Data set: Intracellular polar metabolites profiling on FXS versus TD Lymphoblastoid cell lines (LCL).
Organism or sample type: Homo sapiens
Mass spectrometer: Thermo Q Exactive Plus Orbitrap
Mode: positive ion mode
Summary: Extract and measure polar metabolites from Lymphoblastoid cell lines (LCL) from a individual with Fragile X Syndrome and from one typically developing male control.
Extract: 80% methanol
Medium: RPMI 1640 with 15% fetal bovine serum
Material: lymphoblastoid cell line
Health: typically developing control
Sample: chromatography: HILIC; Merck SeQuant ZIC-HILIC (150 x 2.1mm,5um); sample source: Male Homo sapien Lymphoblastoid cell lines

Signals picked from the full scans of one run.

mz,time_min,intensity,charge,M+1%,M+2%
287.060,7.44,7.9e4,-,-,-
220.064,7.44,7.1e4,-,-,-
212.126,7.44,5.7e4,-,-,-
149.096,7.44,5.5e4,-,-,-
212.109,7.44,4.7e4,-,-,-
284.134,7.44,4.4e4,-,-,-
87.045,7.46,3.5e5,-,-,-
183.086,7.46,2.7e5,-,-,-
132.066,7.46,2.3e5,-,-,-
90.055,7.46,1.5e5,-,-,-
304.086,7.46,1.4e5,-,-,-
129.055,7.46,1.2e5,-,-,-
165.076,7.46,8.6e4,-,-,-
111.044,7.46,7.1e4,-,-,-
147.065,7.46,6.7e4,-,-,-
236.150,7.46,5.9e4,-,-,-
231.097,7.46,4.6e4,-,-,-
163.133,7.46,3.9e4,-,-,-
392.287,7.46,3.2e4,-,-,-
167.118,7.46,2.0e4,-,-,-
322.106,7.49,7.3e4,-,-,-
275.135,7.49,3.3e4,-,-,-
203.062,7.49,2.1e4,-,-,-
83.050,7.51,4.8e4,-,-,-
79.228,7.51,3.5e4,-,-,-
174.087,7.53,2.2e5,1,15,-
79.007,7.53,4.7e4,-,-,-
192.087,7.53,4.4e4,-,-,-
210.089,7.53,2.2e4,-,-,-
271.227,7.53,1.9e4,-,-,-
241.129,7.56,1.5e5,-,-,-
247.140,7.56,1.4e5,-,-,-
78.785,7.56,2.5e4,-,-,-
103.123,7.58,8.7e4,-,-,-
951.043,7.58,7.8e4,-,-,-
277.139,7.58,4.0e4,-,-,-
194.154,7.58,2.0e4,-,-,-
397.044,7.61,5.2e4,-,-,-
108.058,7.61,2.1e4,-,-,-
274.092,7.63,3.3e5,1,13,-
